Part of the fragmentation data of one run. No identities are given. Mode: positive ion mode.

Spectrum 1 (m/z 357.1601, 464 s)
peak_list = [(244.086, 100), (311.134, 88), (164.127, 66), (312.145, 28), (210.111, 19), (245.099, 17), (198.092, 12), (165.100, 10), (141.138, 7), (135.118, 7), (117.146, 5), (301.087, 4), (339.277, 3), (289.130, 3), (108.085, 2), (211.017, 2), (115.121, 2)]

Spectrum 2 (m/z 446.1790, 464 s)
peak_list = [(380.187, 100), (428.167, 67), (429.168, 28), (410.182, 26), (302.164, 22), (351.107, 22), (381.165, 17), (276.119, 15), (363.159, 15), (283.144, 11), (285.051, 10), (258.167, 7), (411.170, 7), (303.136, 7), (427.153, 7), (430.166, 6), (210.129, 6), (368.135, 5), (417.223, 5), (326.099, 4), (240.096, 4), (284.115, 4), (277.193, 4), (392.162, 4), (401.147, 4), (398.061, 4), (418.111, 4), (352.047, 3), (403.173, 3), (364.056, 3), (327.188, 2), (315.162, 2), (409.384, 2), (399.166, 2), (280.071, 2), (393.104, 2)]

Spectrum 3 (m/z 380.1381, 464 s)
peak_list = [(351.107, 100), (363.160, 96), (210.117, 54), (352.030, 16), (364.086, 14), (211.172, 7), (171.108, 3), (362.317, 3), (266.169, 2)]

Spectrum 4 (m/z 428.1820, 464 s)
peak_list = [(285.063, 100), (380.140, 82), (410.165, 61), (331.130, 48), (286.015, 38), (313.104, 35), (411.091, 28), (368.219, 22), (351.163, 18), (392.064, 15), (381.077, 11), (369.254, 11), (393.079, 10), (195.054, 10), (258.175, 10), (363.094, 8), (299.104, 8), (332.118, 8), (287.138, 8), (409.206, 7), (303.108, 6), (384.102, 5), (379.316, 5), (314.055, 5), (239.138, 4), (327.121, 4), (267.805, 4), (382.254, 4), (210.079, 4), (236.120, 3), (240.184, 3), (364.002, 3), (206.960, 3), (338.925, 3), (277.007, 3), (222.094, 3)]

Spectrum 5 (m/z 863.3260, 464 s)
peak_list = [(845.322, 100), (844.318, 64), (826.244, 27), (846.304, 23), (796.317, 22), (828.204, 19), (747.240, 17), (790.273, 17), (690.281, 16), (383.127, 15), (578.232, 14), (835.408, 13), (682.192, 12), (787.149, 12), (834.269, 12), (789.364, 12), (575.950, 12), (782.198, 11), (853.383, 11), (801.354, 10), (847.289, 10), (819.283, 10), (592.490, 9), (799.482, 9), (809.172, 9), (827.266, 9), (829.668, 9), (579.245, 9), (648.912, 8), (517.339, 8), (610.281, 8), (791.262, 8), (523.254, 7), (512.011, 7), (675.389, 7), (818.274, 7)]

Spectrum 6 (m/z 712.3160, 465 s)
peak_list = [(542.265, 100), (566.276, 53), (495.260, 52), (566.972, 31), (623.185, 31), (367.221, 28), (694.317, 26), (553.129, 25), (286.052, 20), (477.294, 20), (538.250, 18), (396.141, 18), (695.176, 18), (543.209, 15), (339.184, 15), (605.302, 13), (424.256, 12), (254.238, 12), (426.170, 12), (524.144, 10), (289.162, 8), (703.340, 7), (397.246, 7), (624.231, 6), (267.862, 6), (240.182, 6), (504.365, 6), (368.188, 6), (625.200, 6), (269.136, 6), (677.976, 6), (523.335, 5), (581.743, 5), (369.051, 5), (507.214, 5), (259.076, 5)]

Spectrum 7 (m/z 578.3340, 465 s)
peak_list = [(560.233, 100), (550.297, 60), (465.184, 38), (534.278, 37), (436.276, 31), (561.296, 29), (533.249, 16), (421.391, 16), (551.317, 15), (535.386, 14), (447.156, 13), (521.425, 11), (549.344, 11), (466.181, 11), (477.282, 10), (481.094, 10), (532.232, 9), (368.341, 8), (420.083, 7), (448.215, 7), (410.314, 7), (408.737, 6), (542.341, 6), (476.212, 5), (354.213, 5), (493.269, 5), (509.214, 4), (437.197, 4), (351.272, 4), (311.182, 4), (505.164, 4), (516.304, 4), (468.987, 4), (271.175, 4), (380.466, 3), (503.315, 3)]

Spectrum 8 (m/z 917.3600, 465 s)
peak_list = [(707.303, 100), (650.258, 93), (383.176, 68), (802.296, 58), (899.368, 45), (535.226, 17), (651.112, 9), (632.203, 9), (553.241, 8), (774.247, 7), (708.459, 7), (900.327, 7), (898.360, 6), (880.290, 4), (801.346, 4), (286.157, 3), (592.364, 3), (881.322, 3), (784.206, 3), (803.298, 2), (908.462, 2), (384.126, 2), (775.573, 2), (507.286, 2), (536.061, 2), (850.346, 2), (478.293, 2), (440.177, 2)]

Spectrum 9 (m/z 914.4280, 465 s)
peak_list = [(896.403, 100), (879.267, 47), (878.262, 38), (897.316, 33), (884.759, 22), (630.301, 22), (399.180, 18), (861.632, 17), (743.580, 16), (816.373, 15), (747.162, 14), (462.924, 13), (801.468, 13), (871.423, 13), (848.247, 13), (399.948, 12), (818.314, 12), (573.194, 11), (870.288, 11), (888.454, 11), (799.343, 10), (737.713, 10), (887.415, 10), (633.326, 10), (683.852, 10), (753.156, 10), (807.344, 9), (825.175, 9), (481.227, 9), (487.265, 9), (774.227, 8), (719.339, 8), (820.747, 8), (802.382, 8), (443.126, 8), (704.480, 7)]

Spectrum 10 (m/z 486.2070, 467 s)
peak_list = [(438.203, 100), (468.217, 65), (343.172, 13), (371.166, 11), (439.166, 5), (353.109, 4), (469.221, 4), (325.189, 4), (344.097, 3), (323.116, 3), (450.133, 2)]

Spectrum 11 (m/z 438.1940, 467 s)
peak_list = [(295.119, 100), (323.101, 62), (296.046, 19), (324.073, 12), (341.063, 2), (198.222, 2)]

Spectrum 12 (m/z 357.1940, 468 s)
peak_list = [(244.068, 100), (311.162, 86), (164.078, 53), (312.160, 31), (245.047, 25), (210.118, 16), (165.006, 13), (198.200, 10), (135.040, 8), (117.078, 5), (301.071, 5), (211.075, 4), (114.973, 3), (289.170, 3), (339.242, 2)]

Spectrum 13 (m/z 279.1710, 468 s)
peak_list = [(166.058, 100), (86.062, 59), (233.152, 17), (261.105, 9), (87.024, 5), (234.100, 5), (236.106, 4), (167.019, 4), (120.034, 4), (262.125, 2)]

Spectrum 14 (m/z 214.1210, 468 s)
peak_list = [(168.109, 100), (154.083, 24), (196.082, 16), (170.104, 8), (169.109, 4), (172.087, 3)]

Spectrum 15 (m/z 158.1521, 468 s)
peak_list = [(143.069, 100), (130.094, 25), (117.115, 18), (131.096, 13), (144.100, 12), (141.078, 5), (117.980, 5), (132.072, 4)]

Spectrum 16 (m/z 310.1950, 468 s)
peak_list = [(292.158, 100), (293.142, 78), (275.130, 39), (249.096, 12), (267.077, 12), (294.058, 11), (276.102, 9), (281.134, 6), (159.161, 4), (152.131, 3), (250.123, 3), (157.061, 3), (154.057, 2)]

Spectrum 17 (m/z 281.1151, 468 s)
peak_list = [(152.097, 100), (130.071, 63), (263.110, 48), (150.082, 40), (264.092, 14), (153.026, 11), (249.039, 7), (131.073, 6), (275.084, 5), (132.093, 4), (150.971, 3), (253.093, 3), (276.133, 2)]

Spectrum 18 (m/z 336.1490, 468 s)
peak_list = [(318.147, 100), (300.176, 83), (309.239, 61), (290.190, 44), (204.123, 29), (319.079, 26), (192.117, 23), (307.225, 22), (308.243, 20), (317.237, 18), (288.033, 15), (292.129, 14), (237.114, 14), (205.068, 11), (289.200, 11), (147.099, 11), (270.132, 11), (175.134, 11), (291.156, 11), (219.152, 7), (263.222, 7), (301.089, 7), (149.113, 7), (261.842, 6), (275.134, 6), (221.096, 6), (293.043, 6), (293.983, 6), (282.065, 5), (206.006, 5), (180.148, 5), (190.130, 4), (274.203, 4), (163.037, 4), (189.131, 4), (320.114, 4)]

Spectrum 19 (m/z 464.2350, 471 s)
peak_list = [(436.269, 100), (437.261, 26), (446.320, 15), (322.214, 13), (268.148, 12), (377.214, 9), (254.109, 9), (183.167, 7), (211.174, 5), (351.115, 5), (226.118, 4), (292.150, 4), (323.133, 4), (367.120, 3), (155.034, 3), (447.254, 3), (419.324, 2)]

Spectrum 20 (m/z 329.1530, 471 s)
peak_list = [(254.149, 100), (226.092, 33), (155.092, 21), (255.033, 15), (175.090, 8), (311.180, 5), (127.058, 4), (312.164, 4), (227.021, 3), (272.096, 2)]

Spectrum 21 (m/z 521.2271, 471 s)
peak_list = [(503.257, 100), (452.261, 67), (493.208, 31), (504.164, 29), (502.179, 24), (485.165, 18), (455.232, 14), (311.180, 11), (474.111, 11), (453.214, 11), (473.100, 11), (486.272, 10), (492.255, 10), (369.325, 9), (461.062, 9), (494.225, 9), (443.288, 8), (377.143, 8), (379.191, 7), (432.030, 6), (235.056, 6), (433.125, 6), (421.302, 6), (408.972, 6), (435.960, 6), (467.026, 6), (505.038, 5), (422.314, 5), (408.278, 5), (454.302, 5), (269.184, 4), (281.260, 4), (475.306, 4), (491.359, 4), (468.060, 4), (406.182, 4)]

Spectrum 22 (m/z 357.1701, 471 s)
peak_list = [(244.104, 100), (311.210, 70), (164.113, 61), (312.173, 28), (245.070, 19), (210.153, 15), (198.077, 10), (165.105, 8), (135.059, 7), (141.089, 6), (339.151, 5), (117.160, 4), (261.112, 3), (199.035, 3), (289.159, 3), (301.075, 3), (108.094, 2)]

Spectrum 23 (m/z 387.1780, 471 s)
peak_list = [(339.168, 100), (369.160, 64), (357.139, 57), (340.127, 43), (370.150, 31), (358.107, 23), (341.170, 17), (359.177, 16), (289.122, 7), (342.132, 6), (360.132, 5), (271.137, 4), (368.177, 4), (239.252, 4), (317.059, 3), (274.080, 2), (246.116, 2), (324.188, 2), (323.111, 2)]

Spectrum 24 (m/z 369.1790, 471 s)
peak_list = [(323.143, 100), (351.151, 75), (341.142, 51), (324.124, 28), (342.091, 26), (295.106, 23), (210.130, 23), (352.110, 21), (228.115, 18), (271.084, 16), (285.099, 13), (221.236, 10), (305.209, 7), (257.076, 6), (256.233, 6), (273.105, 6), (211.043, 6), (340.161, 5), (243.160, 4), (261.956, 4), (259.097, 4), (274.010, 4), (272.048, 4), (325.175, 3), (297.112, 3), (222.179, 3), (286.070, 3), (296.251, 3), (150.992, 3), (212.117, 3), (298.225, 3), (343.097, 3), (326.055, 3), (350.101, 3), (176.153, 2), (309.116, 2)]

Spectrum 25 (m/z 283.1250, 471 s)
peak_list = [(239.110, 100), (211.145, 23), (265.094, 22), (247.075, 21), (235.140, 19), (240.044, 16), (223.130, 10), (236.109, 5), (266.085, 5), (248.059, 5), (237.110, 4), (195.142, 3), (212.135, 3), (167.077, 3), (253.134, 3), (222.123, 2)]

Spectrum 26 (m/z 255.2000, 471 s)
peak_list = [(237.149, 100), (225.142, 61), (227.081, 55), (209.128, 54), (238.136, 49), (199.068, 45), (226.084, 40), (195.194, 39), (210.159, 36), (228.071, 34), (168.977, 22), (186.976, 21), (212.939, 18), (224.062, 17), (172.104, 17), (157.067, 16), (182.073, 15), (158.018, 14), (185.036, 13), (197.979, 10), (236.148, 9), (205.935, 8), (200.067, 8), (181.017, 8), (147.920, 8), (220.013, 7), (184.132, 7), (229.048, 7), (114.048, 7), (252.021, 6), (169.983, 6), (220.743, 6), (211.206, 6), (206.914, 6), (213.839, 6), (196.997, 6)]

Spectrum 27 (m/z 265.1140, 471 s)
peak_list = [(247.166, 100), (223.124, 90), (235.121, 87), (236.070, 85), (237.052, 84), (222.106, 61), (195.071, 42), (211.089, 39), (166.987, 38), (221.117, 28), (248.181, 26), (219.085, 24), (224.018, 19), (206.093, 18), (164.124, 17), (246.102, 16), (220.129, 14), (169.053, 12), (238.083, 12), (218.178, 10), (213.165, 10), (211.900, 10), (193.112, 9), (195.978, 8), (185.151, 5), (177.013, 4), (208.198, 4), (183.078, 4), (151.200, 4), (209.077, 4), (250.187, 4), (109.078, 4), (194.116, 4), (204.085, 3), (192.103, 3), (250.929, 2)]

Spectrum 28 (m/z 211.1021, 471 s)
peak_list = [(193.078, 100), (169.116, 84), (205.097, 56), (194.084, 29), (206.060, 29), (166.958, 22), (207.061, 18), (170.142, 15), (168.037, 4), (179.049, 3), (181.975, 3), (195.036, 3), (185.204, 3), (148.106, 3), (208.226, 2), (125.096, 2), (183.938, 2)]

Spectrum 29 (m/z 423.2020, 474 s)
peak_list = [(405.177, 100), (357.174, 62), (279.178, 12), (406.156, 7), (387.160, 7), (358.196, 4), (404.397, 2)]

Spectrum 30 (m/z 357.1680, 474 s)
peak_list = [(244.079, 100), (311.168, 85), (164.062, 68), (312.219, 31), (245.036, 22), (210.153, 13), (198.135, 11), (165.021, 8), (135.090, 8), (141.135, 6), (289.104, 3), (199.127, 3), (135.966, 3), (211.206, 3), (300.961, 3), (122.110, 3)]

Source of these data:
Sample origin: Trichophyton erinacei
Instrument: Orbitrap Fusion
Medium: Sabouraud dextrose broth
Extract: HP-20 resin, acetone eluate
Strain: IMI 101051
Material: culture broth extract
Project: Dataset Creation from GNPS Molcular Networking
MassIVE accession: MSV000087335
